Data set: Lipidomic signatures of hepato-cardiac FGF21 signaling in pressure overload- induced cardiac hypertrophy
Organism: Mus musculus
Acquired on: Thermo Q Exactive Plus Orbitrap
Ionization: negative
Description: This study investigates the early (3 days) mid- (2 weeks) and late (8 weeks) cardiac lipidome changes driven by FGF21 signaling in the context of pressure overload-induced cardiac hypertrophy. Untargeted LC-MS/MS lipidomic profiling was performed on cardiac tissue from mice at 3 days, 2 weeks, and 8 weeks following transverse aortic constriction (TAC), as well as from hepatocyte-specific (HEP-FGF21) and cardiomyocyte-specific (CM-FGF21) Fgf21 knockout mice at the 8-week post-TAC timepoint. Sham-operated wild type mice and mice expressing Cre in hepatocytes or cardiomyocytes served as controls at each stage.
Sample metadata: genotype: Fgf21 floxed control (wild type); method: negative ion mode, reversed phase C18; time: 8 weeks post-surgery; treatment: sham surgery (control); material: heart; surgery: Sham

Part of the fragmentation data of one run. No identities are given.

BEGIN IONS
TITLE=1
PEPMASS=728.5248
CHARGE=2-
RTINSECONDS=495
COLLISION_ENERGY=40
279.2328 999
728.5269 400
269.2484 272
762.0982 45
140.0107 44
593.7666 43
261.4029 38
176.2364 37
285.2643 36
124.2556 36
END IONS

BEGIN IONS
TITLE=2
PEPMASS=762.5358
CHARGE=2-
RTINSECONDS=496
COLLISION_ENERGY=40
762.5369 999
328.2367 457
327.2336 361
329.2413 240
451.3022 143
283.2434 135
284.2470 116
140.0106 79
452.3056 77
255.2340 66
END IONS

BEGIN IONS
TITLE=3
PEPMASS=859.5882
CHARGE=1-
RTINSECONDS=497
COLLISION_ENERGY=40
115.9194 999
158.9745 277
99.9247 41
539.7166 28
324.1602 26
204.7607 24
END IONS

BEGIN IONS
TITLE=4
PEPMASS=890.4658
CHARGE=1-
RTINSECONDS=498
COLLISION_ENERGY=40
78.9576 999
196.8943 481
283.2643 331
99.9244 322
890.4662 298
179.8914 246
115.9195 164
872.4493 145
830.4141 123
152.9943 121
END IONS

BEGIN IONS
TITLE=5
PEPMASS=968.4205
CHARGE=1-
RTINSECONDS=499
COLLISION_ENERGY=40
936.4344 999
115.9194 899
78.9575 482
242.8602 480
162.8920 272
158.9744 211
608.1883 154
241.8615 97
146.8975 71
283.2657 71
END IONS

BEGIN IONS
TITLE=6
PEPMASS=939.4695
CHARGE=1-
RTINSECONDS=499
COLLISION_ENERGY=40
78.9575 999
583.2286 383
539.2448 206
283.2651 159
847.4615 153
480.3074 129
196.0381 128
537.2313 104
855.5054 78
142.1359 71
END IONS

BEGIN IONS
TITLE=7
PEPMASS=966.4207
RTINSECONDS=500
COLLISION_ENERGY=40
934.4340 999
78.9576 660
240.8593 489
160.8917 434
239.8605 235
606.1893 169
159.8931 143
283.2651 126
185.9243 73
471.1198 70
END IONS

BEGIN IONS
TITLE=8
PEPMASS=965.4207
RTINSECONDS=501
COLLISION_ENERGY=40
933.4329 999
78.9576 540
239.8604 442
159.8931 321
605.1920 199
238.8607 115
283.2644 86
426.1568 77
933.2553 73
158.8922 71
END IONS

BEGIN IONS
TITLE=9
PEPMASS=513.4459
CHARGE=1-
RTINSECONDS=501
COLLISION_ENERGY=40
467.4383 999
278.0062 130
131.9608 109
57.9782 107
71.0816 98
END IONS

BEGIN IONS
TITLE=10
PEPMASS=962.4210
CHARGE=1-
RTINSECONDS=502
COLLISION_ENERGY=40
930.4301 999
236.8617 804
78.9576 610
156.8938 537
602.1937 217
283.2642 157
423.1577 112
781.6980 86
698.6541 74
139.8912 74
END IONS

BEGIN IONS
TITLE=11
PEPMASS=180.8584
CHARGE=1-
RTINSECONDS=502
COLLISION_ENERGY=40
180.8584 999
163.8870 52
132.9895 38
79.9559 32
140.9953 29
136.9827 27
110.0358 25
68.9942 24
164.8941 23
160.9845 22
END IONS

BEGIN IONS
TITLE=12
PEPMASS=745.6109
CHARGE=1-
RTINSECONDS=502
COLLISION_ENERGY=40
281.2495 999
282.2528 772
256.2392 635
255.2333 408
370.6513 389
740.9546 364
430.7438 355
603.8387 334
618.6033 327
108.1272 310
END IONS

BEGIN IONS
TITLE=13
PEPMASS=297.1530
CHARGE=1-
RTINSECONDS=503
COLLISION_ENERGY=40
297.1530 999
183.0114 509
256.9839 43
62.9625 42
184.0191 37
197.0281 35
216.0104 30
216.9911 26
276.9858 20
228.9905 20
END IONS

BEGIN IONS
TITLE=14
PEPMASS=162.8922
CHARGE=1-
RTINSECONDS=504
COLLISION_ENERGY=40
162.8926 999
92.9943 103
145.8898 58
142.9920 55
119.0490 33
91.0175 24
135.0436 16
84.8677 14
94.9926 14
116.9193 12
END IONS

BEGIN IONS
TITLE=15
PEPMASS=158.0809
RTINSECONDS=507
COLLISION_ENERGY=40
115.9194 999
116.0704 206
58.0283 161
158.0814 90
114.0910 63
140.0703 46
99.9242 39
116.9274 35
141.8892 24
98.0598 22
END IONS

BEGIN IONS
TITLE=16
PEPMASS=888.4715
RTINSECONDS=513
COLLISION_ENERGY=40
78.9574 999
194.9001 356
283.2639 314
97.9300 244
544.2375 219
152.9948 173
888.4675 173
865.9853 142
177.8973 132
496.4398 113
END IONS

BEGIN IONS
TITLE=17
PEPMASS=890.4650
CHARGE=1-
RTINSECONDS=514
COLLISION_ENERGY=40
78.9575 999
196.8943 412
99.9244 359
890.4672 292
283.2645 270
179.8914 269
546.2302 200
115.9193 158
830.4211 149
872.4550 142
END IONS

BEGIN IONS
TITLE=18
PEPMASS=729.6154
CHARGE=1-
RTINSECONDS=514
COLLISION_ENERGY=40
402.6551 999
290.1910 903
189.1316 849
232.8364 820
268.9463 802
278.2192 755
END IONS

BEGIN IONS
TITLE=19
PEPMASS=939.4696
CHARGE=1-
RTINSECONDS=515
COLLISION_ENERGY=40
78.9575 999
583.2347 340
847.4571 206
283.2658 179
196.0382 162
539.2466 153
555.2380 140
480.3111 126
481.3120 114
537.2305 108
END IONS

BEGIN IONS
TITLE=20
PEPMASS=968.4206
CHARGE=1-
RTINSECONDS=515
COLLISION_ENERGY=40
936.4326 999
78.9575 476
242.8603 400
162.8922 310
115.9195 183
608.1894 133
267.8924 72
241.8613 69
283.2660 61
158.9741 59
END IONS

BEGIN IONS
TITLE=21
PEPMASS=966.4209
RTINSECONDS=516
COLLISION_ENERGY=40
934.4358 999
78.9574 594
240.8593 429
160.8917 264
239.8602 153
159.8931 143
606.1956 112
283.2612 76
312.1450 64
590.4955 57
END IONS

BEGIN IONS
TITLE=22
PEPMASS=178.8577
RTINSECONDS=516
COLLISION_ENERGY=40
178.8577 999
161.8846 182
162.8923 81
92.9944 43
134.9871 22
159.0054 21
111.0037 20
130.9919 19
90.9964 16
116.9195 13
END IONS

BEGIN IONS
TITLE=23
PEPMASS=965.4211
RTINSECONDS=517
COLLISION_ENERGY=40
933.4338 999
78.9575 533
239.8601 494
159.8930 278
426.1538 149
283.2647 148
549.8659 121
605.1854 119
158.8924 115
152.9945 105
END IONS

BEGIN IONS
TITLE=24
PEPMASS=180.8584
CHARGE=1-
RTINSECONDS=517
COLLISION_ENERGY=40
180.8583 999
163.8869 73
136.9827 70
164.8943 45
68.9943 38
132.9894 33
79.9557 32
161.0014 32
92.9926 29
104.9943 16
END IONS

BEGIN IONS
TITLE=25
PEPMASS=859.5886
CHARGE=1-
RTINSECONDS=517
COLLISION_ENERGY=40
115.9194 999
158.9745 257
99.9241 27
116.9274 25
100.9326 21
259.9835 20
537.0505 20
END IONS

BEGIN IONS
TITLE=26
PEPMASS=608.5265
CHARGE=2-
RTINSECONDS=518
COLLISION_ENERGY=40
562.5212 999
308.2968 343
265.2556 161
283.2600 143
863.7103 142
259.7073 137
107.8009 130
499.7977 127
549.0488 126
182.9104 108
END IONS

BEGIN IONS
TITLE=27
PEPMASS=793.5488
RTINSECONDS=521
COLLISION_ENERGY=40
329.2415 999
78.9576 965
284.2687 819
328.2376 818
331.2674 666
793.5532 663
327.2343 485
269.2506 391
281.2475 351
739.7941 331
END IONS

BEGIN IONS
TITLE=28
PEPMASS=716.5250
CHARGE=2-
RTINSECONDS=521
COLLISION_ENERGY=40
281.2484 999
255.2332 470
716.5247 436
452.2750 43
140.0106 38
196.0370 30
795.1169 24
270.4316 21
473.9990 21
204.8133 20
END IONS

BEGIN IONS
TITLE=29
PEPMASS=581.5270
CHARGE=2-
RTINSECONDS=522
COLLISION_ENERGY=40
884.9085 999
863.1990 953
107.8345 951
81.8056 922
103.9728 917
268.2448 881
83.5538 792
333.9885 790
103.6987 782
100.5063 740
END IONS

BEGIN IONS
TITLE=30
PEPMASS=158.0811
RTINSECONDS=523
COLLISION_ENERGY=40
115.9194 999
116.0703 306
58.0283 265
158.0814 122
114.0911 90
140.0705 58
98.0595 54
116.9271 45
141.8891 43
100.9323 35
END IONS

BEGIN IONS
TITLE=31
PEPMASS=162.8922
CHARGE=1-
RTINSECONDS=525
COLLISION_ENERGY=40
162.8926 999
92.9942 77
145.8895 59
142.9914 43
118.9915 16
119.0494 10
135.0441 9
91.0177 7
94.9926 7
119.0127 6
END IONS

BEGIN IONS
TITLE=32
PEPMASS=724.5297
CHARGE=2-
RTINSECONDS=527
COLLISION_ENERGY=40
305.2487 999
724.5295 624
279.2331 257
436.2831 101
140.0108 42
196.0379 39
1338.3785 37
1367.5021 34
1125.6281 31
727.5229 31
END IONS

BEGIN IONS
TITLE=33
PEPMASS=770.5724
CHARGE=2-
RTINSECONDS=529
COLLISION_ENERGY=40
279.2328 999
770.5734 461
283.2641 443
508.3390 49
168.0421 34
224.0686 25
281.2476 12
490.3304 11
END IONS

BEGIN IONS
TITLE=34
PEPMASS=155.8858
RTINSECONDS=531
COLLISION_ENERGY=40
155.8860 999
139.8908 100
84.0440 57
58.0283 34
56.0074 10
END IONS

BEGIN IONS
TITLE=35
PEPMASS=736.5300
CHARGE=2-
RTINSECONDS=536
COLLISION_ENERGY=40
303.2326 999
736.5309 624
450.3011 172
432.2892 82
196.0371 80
253.2539 74
140.0101 41
259.2430 36
1438.7208 35
350.0459 34
END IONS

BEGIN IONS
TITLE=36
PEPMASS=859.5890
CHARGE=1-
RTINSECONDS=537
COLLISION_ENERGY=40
115.9194 999
158.9743 262
531.6404 24
151.8115 24
483.1516 22
575.2612 22
100.9322 21
569.9694 20
99.9244 20
END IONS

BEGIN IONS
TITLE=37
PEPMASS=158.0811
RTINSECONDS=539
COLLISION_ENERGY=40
115.9194 999
116.0704 324
58.0283 291
158.0813 131
114.0912 87
140.0707 83
141.8891 60
116.9276 55
98.0596 35
99.9241 30
END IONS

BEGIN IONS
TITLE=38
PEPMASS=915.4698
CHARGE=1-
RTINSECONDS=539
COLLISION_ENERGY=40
78.9575 999
583.2322 373
539.2421 202
823.4539 181
555.2379 122
196.0368 119
603.2092 118
270.9665 114
537.2222 113
283.2652 96
END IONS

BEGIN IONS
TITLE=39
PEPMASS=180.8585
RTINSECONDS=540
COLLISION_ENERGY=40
180.8583 999
163.8870 71
164.8952 40
136.9824 39
92.9924 26
79.9558 23
68.9942 23
132.9893 21
160.9852 20
140.9949 19
END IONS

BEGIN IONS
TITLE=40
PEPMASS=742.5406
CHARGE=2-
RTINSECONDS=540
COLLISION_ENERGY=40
281.2483 999
742.5386 243
140.0108 38
279.2328 33
1210.7698 27
736.0198 27
196.0372 24
442.0852 23
183.6974 23
435.7484 23
END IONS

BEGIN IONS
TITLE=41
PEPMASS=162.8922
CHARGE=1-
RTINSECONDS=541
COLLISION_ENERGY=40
162.8926 999
92.9943 124
145.8893 76
142.9917 68
116.9194 45
118.9916 25
119.0491 16
91.0177 15
118.9234 12
68.9942 11
END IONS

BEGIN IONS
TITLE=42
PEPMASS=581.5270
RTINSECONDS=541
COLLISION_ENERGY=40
70.2603 999
372.8361 655
165.6298 613
352.6094 600
162.4636 591
123.5873 563
89.3565 549
147.3904 546
63.4088 477
END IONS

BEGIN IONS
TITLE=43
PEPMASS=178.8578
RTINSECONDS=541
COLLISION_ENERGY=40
178.8578 999
161.8846 164
162.8927 96
92.9943 45
130.9919 34
111.0041 23
159.0046 23
90.9969 19
151.0744 14
138.9996 12
END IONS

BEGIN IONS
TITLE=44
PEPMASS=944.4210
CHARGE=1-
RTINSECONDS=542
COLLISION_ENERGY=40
912.4329 999
78.9575 542
242.8606 493
162.8925 369
115.9196 166
241.8610 124
283.2643 111
608.1899 109
146.8967 83
267.8925 78
END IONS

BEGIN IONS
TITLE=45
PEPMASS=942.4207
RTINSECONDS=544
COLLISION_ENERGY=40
910.4305 999
78.9576 552
240.8596 513
160.8916 319
239.8614 232
159.8928 161
606.1911 136
283.2630 105
216.9183 73
144.8957 68
END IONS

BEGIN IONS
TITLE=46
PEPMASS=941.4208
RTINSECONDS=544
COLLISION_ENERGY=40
909.4313 999
78.9574 417
239.8609 361
159.8931 256
605.1888 106
264.8922 87
158.8922 82
238.8596 82
745.6826 79
242.8604 72
END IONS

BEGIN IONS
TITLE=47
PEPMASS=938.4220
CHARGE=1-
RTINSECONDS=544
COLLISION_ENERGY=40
906.4276 999
236.8620 621
78.9574 562
156.8939 441
602.1938 140
122.0005 125
249.2049 111
141.1211 109
406.3993 107
689.9766 105
END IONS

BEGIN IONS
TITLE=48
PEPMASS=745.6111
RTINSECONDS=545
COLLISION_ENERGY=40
699.6022 999
264.1744 539
653.7568 538
188.8112 529
591.6750 498
281.2512 470
148.9836 453
62.0421 417
END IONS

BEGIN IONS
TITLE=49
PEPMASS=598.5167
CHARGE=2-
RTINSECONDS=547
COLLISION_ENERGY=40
903.6931 999
506.7255 837
948.2682 813
151.5665 810
389.6187 756
156.9452 721
149.0690 709
142.6406 701
END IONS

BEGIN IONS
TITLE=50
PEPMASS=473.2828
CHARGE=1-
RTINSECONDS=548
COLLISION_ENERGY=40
473.2829 999
205.1597 191
457.2503 102
188.2060 36
81.1101 35
END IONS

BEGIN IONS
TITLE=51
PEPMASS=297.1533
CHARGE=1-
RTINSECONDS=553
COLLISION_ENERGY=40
297.1528 999
183.0114 541
256.9850 41
197.0270 40
228.9894 28
62.9625 24
184.0192 22
276.9882 21
216.0093 21
236.9982 19
END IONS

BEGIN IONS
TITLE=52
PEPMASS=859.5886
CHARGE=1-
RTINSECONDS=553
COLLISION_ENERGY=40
115.9194 999
158.9746 242
99.9242 39
69.9981 36
462.6923 22
100.9325 21
687.0137 21
592.6028 20
428.0017 19
125.9697 19
END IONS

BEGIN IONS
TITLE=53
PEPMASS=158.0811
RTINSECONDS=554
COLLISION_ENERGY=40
115.9194 999
116.0704 326
58.0283 279
158.0812 132
114.0912 74
140.0708 68
98.0597 54
141.8892 48
100.9320 41
99.9241 35
END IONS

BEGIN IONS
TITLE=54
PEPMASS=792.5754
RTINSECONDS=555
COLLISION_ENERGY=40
329.2493 999
283.2643 618
78.9575 199
255.2332 105
480.3094 86
140.0107 82
303.2334 59
732.5559 53
285.2587 49
269.2482 44
END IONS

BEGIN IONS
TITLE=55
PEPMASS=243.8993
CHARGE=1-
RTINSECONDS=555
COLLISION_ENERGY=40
61.9868 999
159.8929 701
197.9059 199
200.8506 167
243.8999 163
115.9194 151
99.9244 125
158.8918 56
100.9245 49
199.8509 38
END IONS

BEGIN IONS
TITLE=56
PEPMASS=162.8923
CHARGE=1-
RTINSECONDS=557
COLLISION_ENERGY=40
162.8926 999
92.9943 77
145.8896 73
142.9917 42
116.9197 21
118.9913 14
91.0175 9
68.9943 8
119.0491 6
94.9925 6
END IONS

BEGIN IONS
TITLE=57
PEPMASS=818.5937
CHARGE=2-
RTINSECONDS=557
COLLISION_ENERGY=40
758.5731 999
295.2639 651
281.2487 428
255.2336 328
269.2492 188
329.2476 171
309.2803 116
283.2658 44
1512.1100 39
1167.2585 36
END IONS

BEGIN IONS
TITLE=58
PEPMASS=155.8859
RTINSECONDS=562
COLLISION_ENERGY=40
155.8861 999
139.8912 98
58.0284 55
84.0439 52
123.9951 11
90.9809 10
END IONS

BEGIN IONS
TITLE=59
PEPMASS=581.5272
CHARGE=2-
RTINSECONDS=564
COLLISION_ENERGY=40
535.5233 999
1036.7714 915
323.0555 861
755.0829 756
393.8176 701
434.1295 690
140.9234 656
147.7089 624
283.2729 610
132.1021 600
END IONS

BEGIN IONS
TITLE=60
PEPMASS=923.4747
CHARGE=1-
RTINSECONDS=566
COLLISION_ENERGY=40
78.9576 999
567.2359 532
523.2490 296
539.2395 286
831.4554 255
155.9021 165
465.3163 157
521.2316 155
139.9067 155
464.3148 137
END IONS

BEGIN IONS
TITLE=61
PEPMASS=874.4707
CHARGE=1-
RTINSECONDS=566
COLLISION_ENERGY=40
78.9575 999
196.8946 577
874.4712 418
179.8921 409
99.9245 278
115.9194 234
267.2709 209
530.2316 195
814.4282 194
403.2638 177
END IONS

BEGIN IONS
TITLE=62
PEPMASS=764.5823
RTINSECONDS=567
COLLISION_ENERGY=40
255.2333 999
704.5635 502
78.9575 139
61.9868 114
466.3297 44
621.4365 43
524.0095 37
END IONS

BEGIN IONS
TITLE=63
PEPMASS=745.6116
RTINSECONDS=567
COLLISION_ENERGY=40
280.2365 999
281.2398 527
279.2318 475
284.2668 402
699.6050 325
735.9077 302
638.3957 275
413.9563 244
513.7675 234
192.9974 226
END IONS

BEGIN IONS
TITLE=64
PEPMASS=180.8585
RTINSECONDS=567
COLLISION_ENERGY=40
180.8585 999
163.8869 79
164.8947 39
136.9824 38
68.9941 29
79.9559 26
161.0016 25
140.9948 24
92.9926 22
132.9895 18
END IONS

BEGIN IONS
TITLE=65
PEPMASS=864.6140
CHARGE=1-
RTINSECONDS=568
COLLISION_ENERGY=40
804.5981 999
327.2323 953
78.9574 509
283.2432 338
494.3588 251
162.1968 233
510.7296 218
268.7449 214
72.9856 208
582.7220 206
END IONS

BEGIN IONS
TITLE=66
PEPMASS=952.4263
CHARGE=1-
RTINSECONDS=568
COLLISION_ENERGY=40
920.4371 999
78.9575 705
242.8600 561
162.8923 346
592.1949 135
146.8968 110
225.8572 94
161.8934 77
241.8607 70
116.9273 68
END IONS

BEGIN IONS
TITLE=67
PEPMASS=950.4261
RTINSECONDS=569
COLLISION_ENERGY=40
918.4370 999
78.9575 652
240.8594 286
160.8915 266
239.8613 189
590.1954 164
159.8933 106
223.8575 90
143.8882 74
227.1198 73
END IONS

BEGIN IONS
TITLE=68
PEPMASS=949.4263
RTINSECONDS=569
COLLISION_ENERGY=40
917.4402 999
78.9575 588
239.8604 437
159.8926 283
589.1949 192
238.8608 112
222.8568 107
158.8915 92
254.8477 78
143.8973 75
END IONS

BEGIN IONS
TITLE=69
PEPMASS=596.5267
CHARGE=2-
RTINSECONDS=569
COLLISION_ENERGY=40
550.5208 999
294.2797 216
237.2225 119
268.2651 91
251.2405 86
1144.6396 85
612.1779 70
750.8481 68
139.0529 65
424.7312 63
END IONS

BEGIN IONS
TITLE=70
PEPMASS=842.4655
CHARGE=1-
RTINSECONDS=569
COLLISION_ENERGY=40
78.9576 999
842.4598 799
283.2646 468
279.2330 421
196.8945 406
782.4184 398
99.9244 366
327.2336 320
115.9190 201
141.9587 198
END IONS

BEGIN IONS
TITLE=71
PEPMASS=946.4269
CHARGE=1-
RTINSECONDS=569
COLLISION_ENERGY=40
914.4367 999
236.8612 573
78.9575 571
156.8931 337
586.1952 260
467.1246 101
140.8987 101
219.8576 89
139.8905 85
251.8492 77
END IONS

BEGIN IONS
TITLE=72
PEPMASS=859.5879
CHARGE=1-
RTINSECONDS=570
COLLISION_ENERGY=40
115.9194 999
158.9745 250
78.9575 32
99.9239 28
116.9272 26
100.9324 24
369.6962 22
153.9525 19
END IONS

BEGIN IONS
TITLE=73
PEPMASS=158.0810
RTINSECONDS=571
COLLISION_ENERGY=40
115.9194 999
58.0283 246
116.0704 240
158.0814 106
114.0910 60
140.0709 44
116.9273 43
98.0598 37
100.9321 31
99.9244 29
END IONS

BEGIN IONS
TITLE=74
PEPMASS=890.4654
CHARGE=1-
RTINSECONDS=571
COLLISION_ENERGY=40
78.9575 999
530.2339 907
196.8950 572
116.9272 437
179.8907 397
180.8995 188
115.9193 158
99.9245 136
219.9232 120
548.2485 117
END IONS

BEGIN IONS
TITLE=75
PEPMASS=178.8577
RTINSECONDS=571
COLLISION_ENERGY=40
178.8578 999
161.8850 156
162.8928 77
92.9941 50
90.9968 18
151.0758 11
136.9796 11
END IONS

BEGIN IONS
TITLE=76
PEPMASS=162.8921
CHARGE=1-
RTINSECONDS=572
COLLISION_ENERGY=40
162.8926 999
92.9943 69
145.8902 62
116.9195 44
142.9917 24
91.0176 14
119.0493 13
118.9913 13
121.0391 11
END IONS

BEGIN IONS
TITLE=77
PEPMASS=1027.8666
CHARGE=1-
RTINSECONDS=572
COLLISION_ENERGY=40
981.8542 999
141.1496 983
694.8517 785
133.1445 780
449.9296 768
707.4008 761
178.9278 704
87.8799 660
END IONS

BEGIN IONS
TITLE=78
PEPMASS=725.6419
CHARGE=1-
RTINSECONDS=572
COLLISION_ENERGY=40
159.8927 999
720.6757 835
392.8141 659
257.3074 613
576.5470 592
77.9525 564
214.0014 550
END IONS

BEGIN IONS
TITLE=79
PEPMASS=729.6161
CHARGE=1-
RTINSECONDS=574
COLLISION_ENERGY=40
722.7145 999
361.3185 908
244.1996 822
74.9862 737
END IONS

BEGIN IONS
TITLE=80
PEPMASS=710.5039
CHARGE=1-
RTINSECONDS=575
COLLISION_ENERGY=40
115.9194 999
158.9743 130
172.1792 71
529.8297 70
62.9227 67
136.8623 59
END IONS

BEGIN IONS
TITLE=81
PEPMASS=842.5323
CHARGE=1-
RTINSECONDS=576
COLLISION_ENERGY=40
774.5424 999
78.9576 919
327.2352 883
279.2344 317
115.9193 298
196.8948 254
99.9245 220
306.3264 194
130.0765 158
END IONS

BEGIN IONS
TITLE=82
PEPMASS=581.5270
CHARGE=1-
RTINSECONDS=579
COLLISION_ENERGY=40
430.6950 999
493.1065 854
411.1731 848
411.3417 819
65.9398 819
96.9999 790
END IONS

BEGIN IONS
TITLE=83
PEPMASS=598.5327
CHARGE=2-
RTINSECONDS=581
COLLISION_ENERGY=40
552.5286 999
295.2847 109
611.4103 100
561.0153 96
1080.0737 95
232.5882 93
89.5590 92
572.6511 90
335.2256 86
143.0414 83
END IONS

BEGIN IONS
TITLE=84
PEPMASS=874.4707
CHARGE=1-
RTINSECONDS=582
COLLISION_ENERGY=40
78.9575 999
196.8938 455
179.8911 360
99.9242 305
530.2365 290
874.4643 230
115.9194 181
180.8994 162
856.4552 108
814.4229 104
END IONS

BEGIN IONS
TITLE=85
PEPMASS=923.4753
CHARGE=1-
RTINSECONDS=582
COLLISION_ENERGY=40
78.9575 999
567.2390 551
539.2449 277
831.4602 214
523.2482 172
521.2326 158
139.9070 154
69.0635 116
69.0673 111
170.8891 86
END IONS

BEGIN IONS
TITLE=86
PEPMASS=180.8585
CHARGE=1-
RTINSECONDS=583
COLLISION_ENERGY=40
180.8585 999
163.8866 144
136.9825 85
92.9923 65
164.8950 65
68.9942 42
132.9895 32
79.9559 30
139.0753 29
160.9846 23
END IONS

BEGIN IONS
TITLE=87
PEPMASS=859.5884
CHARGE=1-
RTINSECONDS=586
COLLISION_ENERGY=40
115.9194 999
158.9744 286
116.9273 32
100.9321 23
693.4472 19
346.3871 18
66.9578 15
186.7739 15
END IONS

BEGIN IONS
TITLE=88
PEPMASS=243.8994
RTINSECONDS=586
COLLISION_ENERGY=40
61.9869 999
159.8930 798
200.8507 184
197.9057 177
243.8996 173
99.9244 133
115.9194 129
100.9245 62
158.8920 52
199.8509 26
END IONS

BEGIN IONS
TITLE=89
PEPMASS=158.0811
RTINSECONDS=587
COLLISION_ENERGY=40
115.9194 999
116.0704 250
58.0283 223
158.0814 101
114.0911 67
140.0706 55
98.0597 41
100.9320 38
141.8896 36
116.9274 32
END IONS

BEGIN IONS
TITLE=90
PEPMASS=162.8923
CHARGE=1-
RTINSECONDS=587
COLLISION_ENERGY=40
162.8926 999
92.9944 87
145.8896 69
142.9912 35
116.9196 19
118.9913 16
91.0172 12
118.9232 7
68.9940 7
94.9924 7
END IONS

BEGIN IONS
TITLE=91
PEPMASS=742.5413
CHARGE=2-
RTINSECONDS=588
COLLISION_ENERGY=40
279.2328 999
742.5399 463
283.2642 409
140.0107 50
115.9194 43
480.3138 39
859.9265 29
1223.2050 28
494.7439 24
690.9889 24
END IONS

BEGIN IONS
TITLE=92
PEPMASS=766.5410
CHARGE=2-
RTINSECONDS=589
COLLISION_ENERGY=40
303.2328 999
283.2645 739
766.5411 699
706.5685 311
256.2374 151
255.2344 127
480.3098 96
304.5021 70
259.2455 68
140.0105 68
END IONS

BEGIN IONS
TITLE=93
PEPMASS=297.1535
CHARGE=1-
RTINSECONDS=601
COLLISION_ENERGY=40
297.1530 999
183.0114 506
197.0271 43
216.0094 28
184.0190 26
256.9843 20
228.9893 19
62.9625 17
276.9910 16
140.9939 15
END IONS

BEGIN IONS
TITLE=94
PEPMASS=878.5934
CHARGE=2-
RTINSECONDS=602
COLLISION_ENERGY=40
818.5716 999
283.2661 441
327.2335 426
162.8922 78
508.3399 59
178.8868 58
834.7889 54
624.0798 53
927.8929 50
743.8125 47
END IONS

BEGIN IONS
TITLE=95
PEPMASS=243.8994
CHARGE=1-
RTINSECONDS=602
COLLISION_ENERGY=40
61.9868 999
159.8930 519
243.8997 213
197.9059 209
200.8507 124
99.9244 83
115.9194 75
100.9246 35
158.8923 35
158.9747 18
END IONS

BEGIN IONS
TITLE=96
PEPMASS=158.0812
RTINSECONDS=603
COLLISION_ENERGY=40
115.9194 999
116.0704 300
58.0283 262
158.0815 128
114.0911 81
140.0706 74
141.8893 50
98.0598 49
116.9272 38
100.9324 36
END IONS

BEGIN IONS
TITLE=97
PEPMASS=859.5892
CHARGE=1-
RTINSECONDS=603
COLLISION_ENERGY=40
115.9194 999
158.9747 203
686.8721 26
843.7234 23
116.9269 19
END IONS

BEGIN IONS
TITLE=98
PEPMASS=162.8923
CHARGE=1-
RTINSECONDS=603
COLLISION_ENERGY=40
162.8926 999
92.9943 89
145.8893 74
142.9918 31
116.9197 22
118.9917 14
68.9942 10
91.0176 8
119.0494 6
98.0836 5
END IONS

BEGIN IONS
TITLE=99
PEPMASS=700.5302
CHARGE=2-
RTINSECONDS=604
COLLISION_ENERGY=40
281.2484 999
700.5308 550
255.2334 460
436.2832 43
140.0108 38
196.0374 31
239.2383 31
418.2781 21
614.3563 20
835.0710 18
END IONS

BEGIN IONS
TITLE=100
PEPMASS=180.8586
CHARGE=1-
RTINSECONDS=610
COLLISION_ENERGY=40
180.8584 999
163.8867 114
136.9827 99
164.8943 93
92.9922 74
68.9943 45
140.9953 36
132.9891 33
79.9558 32
94.9928 28
END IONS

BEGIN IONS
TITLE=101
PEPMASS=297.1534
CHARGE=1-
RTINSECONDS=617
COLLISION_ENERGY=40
297.1529 999
183.0113 497
216.0096 31
197.0271 30
62.9623 28
228.9895 28
184.0188 26
79.9556 21
256.9830 17
188.9955 13
END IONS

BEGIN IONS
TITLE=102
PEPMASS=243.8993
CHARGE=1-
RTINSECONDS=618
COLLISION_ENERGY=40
61.9868 999
159.8929 850
197.9058 200
115.9193 166
200.8508 163
243.8996 155
99.9243 146
100.9243 69
158.8922 66
161.8933 30
END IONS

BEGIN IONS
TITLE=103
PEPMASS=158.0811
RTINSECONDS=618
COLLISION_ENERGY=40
115.9194 999
116.0704 255
58.0283 222
158.0812 110
114.0910 63
140.0706 59
116.9272 38
98.0595 34
100.9320 34
141.8895 32
END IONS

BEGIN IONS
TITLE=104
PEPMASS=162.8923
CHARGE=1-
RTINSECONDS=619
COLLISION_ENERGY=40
162.8926 999
92.9943 78
145.8896 62
142.9915 34
116.9195 28
118.9913 16
68.9940 9
135.0444 8
91.0174 7
114.9992 7
END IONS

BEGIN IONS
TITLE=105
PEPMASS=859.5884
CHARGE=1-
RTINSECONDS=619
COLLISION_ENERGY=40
115.9194 999
158.9746 250
116.9277 32
99.9246 20
100.9322 19
295.9604 17
707.4855 15
320.9363 13
331.3419 13
77.0869 11
END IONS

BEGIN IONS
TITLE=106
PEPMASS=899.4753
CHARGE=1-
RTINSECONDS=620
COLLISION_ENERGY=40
78.9575 999
567.2401 717
539.2424 336
139.9072 240
807.4649 228
523.2474 199
521.2283 170
82.8706 114
324.1102 109
330.9007 100
END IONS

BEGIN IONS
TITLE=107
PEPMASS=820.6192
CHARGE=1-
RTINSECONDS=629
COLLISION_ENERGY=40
61.9868 999
78.9574 86
743.6105 46
221.2429 37
217.0453 35
END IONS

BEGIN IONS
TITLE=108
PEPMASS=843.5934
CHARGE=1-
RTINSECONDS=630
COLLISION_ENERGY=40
115.9193 999
158.9745 281
99.9244 48
116.9270 43
583.7695 32
164.0025 31
248.9306 30
155.1173 29
100.9320 28
END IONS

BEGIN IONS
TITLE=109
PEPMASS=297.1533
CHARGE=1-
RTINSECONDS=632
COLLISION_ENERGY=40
297.1531 999
183.0114 433
197.0270 45
184.0188 35
256.9841 35
62.9625 26
228.9899 22
216.0081 15
276.9891 15
236.9968 13
END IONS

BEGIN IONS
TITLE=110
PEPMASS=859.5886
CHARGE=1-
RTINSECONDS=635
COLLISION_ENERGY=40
115.9194 999
158.9745 260
99.9242 33
116.9272 31
100.9322 25
644.4531 13
465.8573 12
83.8880 10
END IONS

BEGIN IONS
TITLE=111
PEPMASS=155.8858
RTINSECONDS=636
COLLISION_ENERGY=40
155.8860 999
139.8910 87
84.0441 58
58.0283 55
85.0277 16
123.0317 12
125.9692 10
114.8398 10
68.9451 9
END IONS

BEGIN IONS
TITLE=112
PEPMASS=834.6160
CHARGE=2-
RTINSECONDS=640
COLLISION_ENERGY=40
774.5942 999
281.2480 375
282.2516 328
283.2602 236
310.2842 178
255.2332 166
284.2675 129
309.2798 114
256.2371 113
311.2851 83
END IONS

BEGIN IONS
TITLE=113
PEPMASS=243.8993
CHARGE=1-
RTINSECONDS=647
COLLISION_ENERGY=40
61.9868 999
159.8930 381
197.9059 224
243.8998 206
200.8508 124
115.9193 121
99.9243 70
100.9245 47
158.8919 27
151.9129 26
END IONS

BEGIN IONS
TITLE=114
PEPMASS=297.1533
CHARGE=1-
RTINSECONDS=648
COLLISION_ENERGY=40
297.1530 999
183.0113 536
197.0269 50
216.0086 27
256.9832 27
184.0189 25
62.9625 20
228.9892 19
276.9877 18
257.0057 16
END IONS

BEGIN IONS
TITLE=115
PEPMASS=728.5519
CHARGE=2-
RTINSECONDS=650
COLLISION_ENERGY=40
280.2361 999
728.5526 928
279.2328 861
281.2392 467
466.3219 69
465.3188 68
140.0111 58
196.0383 39
267.2694 36
268.2748 34
END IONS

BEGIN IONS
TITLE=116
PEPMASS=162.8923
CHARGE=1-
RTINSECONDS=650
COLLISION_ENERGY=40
162.8926 999
92.9942 76
145.8896 72
142.9921 35
118.9915 19
91.0177 12
68.9943 12
135.0438 10
94.9923 10
116.9195 6
END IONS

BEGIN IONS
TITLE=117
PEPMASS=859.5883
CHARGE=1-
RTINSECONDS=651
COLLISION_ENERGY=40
115.9194 999
158.9745 250
116.9272 33
99.9243 19
100.9322 19
226.8578 17
341.3151 16
536.8220 14
666.1968 14
320.9483 13
END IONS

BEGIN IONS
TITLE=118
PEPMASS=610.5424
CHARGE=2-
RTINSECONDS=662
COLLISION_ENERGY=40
564.5354 999
308.2985 215
265.2554 175
974.2992 152
316.3925 137
237.2237 131
256.1958 128
95.5014 124
133.3437 122
END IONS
